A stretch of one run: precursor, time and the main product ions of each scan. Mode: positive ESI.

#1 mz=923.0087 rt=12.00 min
290.1636: 205
355.0714: 193
356.0704: 265
380.1701: 193
429.0911: 224
503.2672: 217
575.2529: 185
682.2653: 359
683.2903: 786
684.2941: 287
876.5517: 195
907.5464: 265
920.5433: 183
923.0186: 999

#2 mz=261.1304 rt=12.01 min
183.0845: 61
189.1541: 28
192.8717: 42
200.1392: 49
200.2355: 56
256.8908: 29
261.1299: 999

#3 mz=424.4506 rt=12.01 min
186.0044: 65
200.2037: 105
269.2313: 84
312.3220: 53
330.0247: 92
422.3736: 55
424.4496: 999

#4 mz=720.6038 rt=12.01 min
167.0788: 121
255.2309: 96
302.0936: 139
417.2764: 142
435.2870: 149
552.3384: 109
583.4818: 127
590.5415: 87
661.5804: 91
664.5862: 108
703.6187: 90
717.5911: 194
718.5564: 159
720.6085: 999

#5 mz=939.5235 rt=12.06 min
535.2353: 366
536.2358: 342
557.2161: 180
558.2089: 150
585.2137: 377
617.2399: 253
618.2336: 147
661.2271: 364
813.5329: 999
814.5341: 577
815.5370: 151
835.5099: 394
836.5486: 132
939.5308: 455

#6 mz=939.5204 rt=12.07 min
491.2410: 171
513.2296: 340
517.2227: 184
535.2366: 554
536.2289: 191
557.2158: 339
573.2239: 172
617.2355: 274
629.2006: 168
661.2299: 375
813.5325: 999
814.5287: 685
835.5263: 449
939.5264: 583

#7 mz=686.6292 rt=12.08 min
250.2561: 354
251.2395: 227
252.2674: 318
268.2626: 999
269.2697: 372
282.2844: 423
286.2773: 236
300.2867: 257
564.5012: 263
585.4814: 380
586.4745: 225
650.6080: 397
651.6228: 362
668.6134: 484

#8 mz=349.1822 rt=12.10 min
191.9017: 55
223.0859: 32
244.1640: 53
245.1255: 40
269.9699: 80
302.2810: 29
347.1589: 102
347.2079: 35
349.1825: 999

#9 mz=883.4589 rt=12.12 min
208.1178: 75
391.2079: 73
446.2088: 78
593.2873: 97
605.2474: 85
606.2298: 76
708.6279: 69
758.4763: 81
803.4640: 69
827.5427: 79
880.4800: 105
880.6829: 150
881.5000: 208
883.4574: 999

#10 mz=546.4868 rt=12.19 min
187.1583: 82
254.2096: 76
260.9236: 70
269.0578: 70
279.2288: 65
319.2564: 65
347.9689: 63
385.4512: 81
396.2320: 73
483.7615: 128
509.0604: 64
528.4873: 353
529.4703: 254
546.4882: 999

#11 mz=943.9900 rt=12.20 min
217.1439: 92
280.8015: 155
338.3452: 90
496.3261: 95
591.2228: 105
600.5396: 96
612.1831: 105
682.6298: 162
721.1845: 99
771.9706: 134
864.0281: 143
890.1644: 90
939.5260: 127
943.9875: 999

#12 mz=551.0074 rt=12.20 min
222.9491: 561
383.2860: 484
385.4641: 879
387.2556: 424
407.0095: 532
426.9726: 467
431.5008: 373
456.9932: 558
480.9996: 467
510.9859: 622
511.2159: 489
512.1910: 609
514.1690: 369
545.9567: 999

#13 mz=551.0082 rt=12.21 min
212.0683: 638
367.8551: 730
376.4662: 617
376.9514: 716
412.7574: 708
420.7306: 617
423.4656: 999
441.4597: 609
445.0236: 623
457.9523: 730
489.4999: 694
537.4998: 800
548.2247: 687
548.5043: 701

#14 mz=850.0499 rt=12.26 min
193.0086: 83
214.9125: 84
223.0967: 78
469.1725: 146
605.3911: 78
614.2728: 86
643.7769: 166
667.6846: 90
668.0394: 87
695.3659: 102
749.7332: 92
769.2850: 80
808.0011: 999
809.0040: 279

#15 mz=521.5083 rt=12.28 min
188.9164: 519
214.9208: 649
376.8145: 523
386.9889: 437
395.4869: 999
403.2051: 571
410.1697: 415
415.2701: 398
433.4785: 683
442.5048: 588
451.4797: 562
476.7211: 480
480.4868: 865
498.4881: 519

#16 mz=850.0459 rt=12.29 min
239.8347: 58
262.9253: 58
271.9418: 51
272.9150: 52
384.8949: 60
422.8644: 58
572.8207: 64
617.2912: 66
619.1107: 52
625.7678: 106
782.9159: 61
801.9790: 59
808.0046: 999
809.0073: 275

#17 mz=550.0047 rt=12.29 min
278.1404: 999
302.8161: 656
365.9534: 663
368.9668: 766
385.4682: 642
395.4820: 744
400.7872: 780
412.2787: 693
423.4482: 831
432.4725: 707
435.0872: 700
442.8046: 766
469.7596: 802
547.5010: 970

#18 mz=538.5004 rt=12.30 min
214.9179: 892
250.9386: 602
354.2694: 587
358.2318: 732
377.4621: 671
386.3298: 846
386.4730: 999
396.1671: 724
421.8455: 801
432.7316: 602
442.0882: 816
447.0513: 602
467.0754: 648
483.7198: 618

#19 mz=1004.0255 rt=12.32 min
244.9040: 78
250.9377: 82
258.9886: 84
314.8720: 97
334.9622: 78
339.1793: 83
433.0978: 77
509.7285: 78
519.9993: 82
654.9197: 100
660.8198: 82
684.0617: 82
943.9958: 999
945.0164: 128

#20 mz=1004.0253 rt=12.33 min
282.8966: 105
283.1057: 91
290.9163: 94
351.8485: 80
440.2921: 113
477.2446: 76
491.0855: 83
781.4230: 94
839.5383: 80
846.0720: 78
847.1663: 81
922.0155: 243
943.9891: 999
945.0292: 137

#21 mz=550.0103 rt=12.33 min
308.0145: 430
329.9752: 410
343.2055: 386
350.9969: 613
391.7206: 569
416.9901: 504
421.4529: 435
442.7162: 485
476.7988: 460
479.4391: 425
502.1044: 495
507.4844: 583
540.0211: 569
547.4882: 999

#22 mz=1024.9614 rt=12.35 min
510.5005: 249
822.7075: 194
852.1183: 191
922.0032: 352
923.0125: 280
983.9332: 246
985.9449: 253
995.9528: 227
1001.9290: 849
1001.9668: 999
1002.9312: 248
1003.9390: 430
1005.9771: 218
1011.9478: 253

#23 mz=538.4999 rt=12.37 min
245.1484: 579
314.2205: 447
339.9797: 463
380.1585: 515
386.4541: 558
386.8827: 568
405.7717: 520
411.8683: 452
417.4695: 531
426.7444: 452
493.1267: 447
497.4642: 562
498.4873: 999
505.8842: 473

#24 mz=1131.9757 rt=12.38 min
208.9739: 119
209.9814: 166
210.9661: 999
224.9244: 148
646.1400: 134
922.0174: 214
922.9843: 133
951.6488: 120
957.5649: 122
974.4381: 127
1011.9023: 330
1013.8995: 195
1056.9149: 119
1071.9307: 138

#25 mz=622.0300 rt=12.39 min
302.9129: 98
311.1122: 80
337.1740: 111
351.9565: 91
414.7198: 106
417.9489: 82
436.9251: 84
454.7806: 102
479.7785: 87
510.8260: 136
539.9955: 229
558.0067: 138
601.6536: 101
622.0291: 999

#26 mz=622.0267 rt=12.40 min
211.9624: 63
351.0395: 71
352.8862: 78
356.9819: 57
393.9750: 67
409.2639: 82
456.0801: 65
466.6836: 78
483.2645: 56
499.3224: 61
539.9999: 109
552.7161: 58
602.0175: 56
622.0272: 999

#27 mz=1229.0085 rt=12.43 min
362.9162: 178
638.8674: 119
651.8933: 151
652.3639: 142
675.7950: 137
685.6873: 180
737.1614: 178
907.6811: 132
922.0272: 579
923.0046: 137
943.9872: 237
1023.0051: 131
1102.5343: 132
1229.0137: 999

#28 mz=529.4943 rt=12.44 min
204.9887: 251
275.0160: 220
321.9678: 507
361.7686: 239
368.9788: 246
388.9909: 294
395.4803: 999
400.8654: 256
417.8989: 263
424.4806: 581
437.7508: 268
451.4887: 352
463.8590: 236
485.8214: 268

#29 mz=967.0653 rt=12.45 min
381.8610: 160
542.6799: 132
667.2671: 133
683.5501: 143
711.8728: 127
751.8871: 107
766.0558: 151
789.9628: 207
791.5566: 140
792.0319: 133
891.7993: 112
922.0065: 999
923.0400: 140
948.9807: 177

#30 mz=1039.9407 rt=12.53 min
210.9701: 222
398.3374: 216
449.3862: 151
546.0072: 162
759.4363: 166
790.9796: 174
857.1525: 166
922.0128: 367
944.9971: 191
977.9464: 238
1001.6212: 182
1021.9158: 338
1022.9247: 274
1039.9370: 999

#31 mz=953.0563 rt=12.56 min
404.2771: 155
489.4908: 150
596.1771: 125
693.7042: 162
699.2968: 102
706.8547: 101
715.4792: 155
722.8848: 170
728.2132: 181
888.1002: 107
902.0176: 105
921.9996: 999
923.0073: 266
924.0430: 114

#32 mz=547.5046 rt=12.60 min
209.0297: 603
221.0469: 999
227.9343: 759
243.9985: 669
385.7512: 561
387.8116: 801
428.2549: 586
438.7941: 595
450.9155: 719
460.4343: 892
463.9426: 660
468.1338: 776
509.9846: 669
513.7770: 743

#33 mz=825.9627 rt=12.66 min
253.0836: 134
339.8102: 173
435.0900: 171
476.8881: 191
514.8244: 134
581.9334: 205
596.9183: 116
599.9617: 112
659.4565: 128
672.6282: 126
693.7313: 173
791.5122: 152
822.9980: 112
825.9680: 999

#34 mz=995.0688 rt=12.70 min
532.1310: 80
629.9054: 64
650.7969: 85
664.3386: 62
673.7962: 72
694.2145: 70
757.7766: 70
817.6917: 86
851.6700: 65
921.9352: 70
922.0104: 999
923.0187: 252
924.0023: 123
936.0167: 79

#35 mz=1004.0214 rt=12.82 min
226.9884: 93
400.0111: 64
576.0303: 97
620.9366: 86
636.8032: 95
646.8373: 70
730.7271: 72
752.1224: 77
757.6689: 76
763.8646: 75
922.9924: 82
943.9930: 999
945.0015: 156
945.9844: 88

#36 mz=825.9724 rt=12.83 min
300.9763: 174
352.0081: 275
466.8615: 147
484.9054: 156
491.8703: 124
504.9250: 97
538.7554: 93
546.6618: 95
595.2914: 153
614.7402: 104
652.6797: 131
688.8163: 97
822.0137: 149
825.9642: 999

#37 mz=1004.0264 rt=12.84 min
410.9207: 85
483.8574: 71
519.8539: 76
540.4991: 112
557.0139: 67
702.7750: 99
717.6113: 66
734.8781: 73
780.7067: 74
795.6337: 71
922.0111: 286
943.9954: 999
944.9955: 154
945.0673: 101

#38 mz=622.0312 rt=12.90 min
310.9956: 73
354.8952: 63
374.8269: 56
393.9829: 61
415.9661: 56
450.8770: 55
454.5399: 52
457.9976: 77
493.7523: 66
540.0031: 147
541.0186: 62
558.0128: 157
619.8947: 75
622.0312: 999

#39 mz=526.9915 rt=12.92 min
200.9637: 766
221.8994: 866
241.0135: 766
243.9500: 866
245.0589: 799
272.9357: 999
297.0237: 833
308.9292: 816
313.8912: 758
360.9926: 949
372.4410: 941
393.8803: 782
396.9691: 974
433.9509: 882

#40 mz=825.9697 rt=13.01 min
472.8875: 122
486.8773: 138
504.9552: 157
550.8114: 134
636.9993: 168
652.7698: 155
660.7765: 153
660.9224: 166
677.6884: 138
805.7588: 109
813.6890: 245
822.0435: 138
824.0416: 159
825.9602: 999

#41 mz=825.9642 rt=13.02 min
207.1421: 83
278.0837: 69
371.8466: 100
465.8627: 65
482.7148: 65
489.1133: 78
498.7509: 97
562.8486: 66
615.8320: 65
618.9634: 93
683.1661: 99
693.9908: 65
748.0632: 69
825.9702: 999

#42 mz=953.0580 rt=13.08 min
353.0478: 134
440.4179: 123
489.9810: 211
507.4955: 132
540.6715: 125
542.9907: 175
609.7997: 235
630.9510: 185
703.9251: 160
764.9766: 114
900.9255: 134
922.0156: 999
923.0079: 354
940.9740: 129

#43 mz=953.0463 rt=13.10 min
433.9706: 151
552.8282: 176
610.7899: 124
660.9383: 88
682.8026: 166
706.5038: 88
709.0931: 135
713.7337: 86
736.5266: 80
858.7562: 94
871.7914: 91
897.2402: 150
922.0037: 999
923.0269: 86

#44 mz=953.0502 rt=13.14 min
347.9534: 148
410.9137: 85
686.8000: 60
717.8641: 71
726.6510: 51
754.7791: 55
782.7070: 78
812.6660: 66
902.0033: 49
903.0145: 68
922.0021: 999
922.1237: 103
922.9830: 91
923.0203: 101

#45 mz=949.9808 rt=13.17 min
396.7965: 180
507.4979: 148
508.0028: 150
558.7841: 102
643.8395: 122
650.8342: 128
809.9698: 130
831.1008: 76
850.6883: 120
902.0532: 138
922.0112: 999
922.0895: 304
923.0123: 228
926.8160: 98

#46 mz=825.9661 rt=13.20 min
286.9637: 129
325.1989: 100
336.8671: 91
384.8371: 87
404.8164: 119
442.8604: 106
443.9149: 94
453.0407: 92
525.8806: 133
572.2191: 125
621.8995: 114
690.0909: 92
822.0001: 133
825.9702: 999

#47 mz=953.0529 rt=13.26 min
351.9445: 138
444.4840: 132
453.9818: 122
466.9574: 93
480.4792: 207
508.8788: 75
532.8769: 129
684.6533: 75
706.8094: 94
752.8173: 94
797.6700: 81
917.3117: 75
922.0074: 999
923.0100: 255

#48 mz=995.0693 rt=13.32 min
646.9158: 58
649.0392: 47
680.9697: 58
735.5771: 82
744.5413: 47
749.2300: 68
794.0352: 79
899.9226: 43
922.0088: 999
922.1294: 59
923.0045: 217
923.0566: 184
924.0046: 69
972.8810: 47

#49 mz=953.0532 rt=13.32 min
175.0303: 130
386.4722: 149
423.9887: 102
559.7791: 130
579.9271: 119
653.7501: 97
660.7808: 98
702.9018: 119
749.9833: 142
760.5384: 114
922.0153: 999
923.0024: 164
923.0805: 125
924.0200: 100

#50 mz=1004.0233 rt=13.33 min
309.9948: 143
456.3674: 90
461.9889: 165
517.1127: 170
660.6335: 94
694.9868: 118
729.7197: 136
748.9138: 114
820.7472: 123
890.8932: 118
922.0096: 334
923.0211: 90
943.9849: 999
944.9945: 438

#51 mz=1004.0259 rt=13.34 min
395.1847: 99
517.8546: 97
616.8964: 79
705.8165: 104
707.7390: 75
723.9175: 65
742.9736: 85
759.0522: 70
826.5767: 107
852.6718: 67
922.0195: 317
943.9933: 999
944.1677: 66
944.9987: 294

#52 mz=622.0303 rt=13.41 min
235.0685: 84
306.9496: 84
370.0679: 65
384.0956: 66
415.9723: 111
437.3864: 111
439.9652: 69
448.2184: 70
472.4411: 86
477.9850: 115
540.0041: 400
558.0157: 82
558.0344: 95
622.0300: 999

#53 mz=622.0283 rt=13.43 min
224.9412: 84
270.8760: 70
402.4670: 64
413.9844: 71
438.8947: 61
446.7757: 97
467.8269: 52
477.9863: 60
478.9978: 63
512.8169: 59
528.4733: 58
539.9974: 133
540.0312: 80
622.0356: 999

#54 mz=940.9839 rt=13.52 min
490.9193: 451
507.4924: 611
532.4297: 631
538.8425: 576
594.7962: 472
619.9843: 409
646.3865: 680
677.9613: 458
698.5068: 999
713.9199: 493
735.7728: 541
784.6595: 493
810.9055: 409
922.0032: 402

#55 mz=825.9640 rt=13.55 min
302.8937: 148
364.0960: 142
430.9960: 157
494.9377: 121
494.9812: 116
585.8956: 116
607.0838: 127
615.6073: 100
647.1080: 118
654.2888: 93
693.9945: 97
781.0460: 104
789.9925: 132
825.9677: 999

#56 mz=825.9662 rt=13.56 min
257.0481: 147
402.0727: 102
449.9476: 197
463.3202: 100
487.8606: 125
492.9102: 138
518.2704: 122
540.8033: 102
602.7820: 122
602.8282: 130
672.8132: 133
698.9474: 106
823.0140: 142
825.9647: 999

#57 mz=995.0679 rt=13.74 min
195.0614: 63
398.8689: 112
456.4498: 99
523.7203: 103
576.8083: 61
591.0047: 107
598.7617: 83
661.9510: 76
761.9020: 63
802.9533: 74
807.8132: 69
922.0063: 999
923.0069: 283
923.0878: 199

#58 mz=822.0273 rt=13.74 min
228.9820: 324
468.0132: 239
539.8716: 236
541.8760: 250
548.7926: 260
562.4421: 306
580.9525: 267
620.7996: 324
642.7614: 429
644.6910: 352
676.6112: 278
684.8452: 267
720.2416: 341
822.0291: 999

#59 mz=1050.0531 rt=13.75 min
447.2175: 95
498.4091: 103
559.5254: 92
676.6440: 95
733.3432: 85
776.7063: 82
796.8098: 91
810.7919: 108
830.3264: 108
922.0096: 999
923.0109: 137
945.0366: 99
1011.8860: 145
1047.9318: 85

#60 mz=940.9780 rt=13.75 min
368.9826: 999
386.9798: 427
393.4135: 586
422.4293: 492
442.4736: 746
466.7413: 463
480.4821: 746
602.0702: 456
670.9543: 572
736.0497: 376
741.8024: 470
748.7498: 405
765.7154: 449
772.5846: 680

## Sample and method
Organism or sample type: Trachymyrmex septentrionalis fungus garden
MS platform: maXis
Extract: dichloromethane/methanol
Material: fungus garden
Method: C18 reversed phase, ESI, maXis Q-TOF
Dataset: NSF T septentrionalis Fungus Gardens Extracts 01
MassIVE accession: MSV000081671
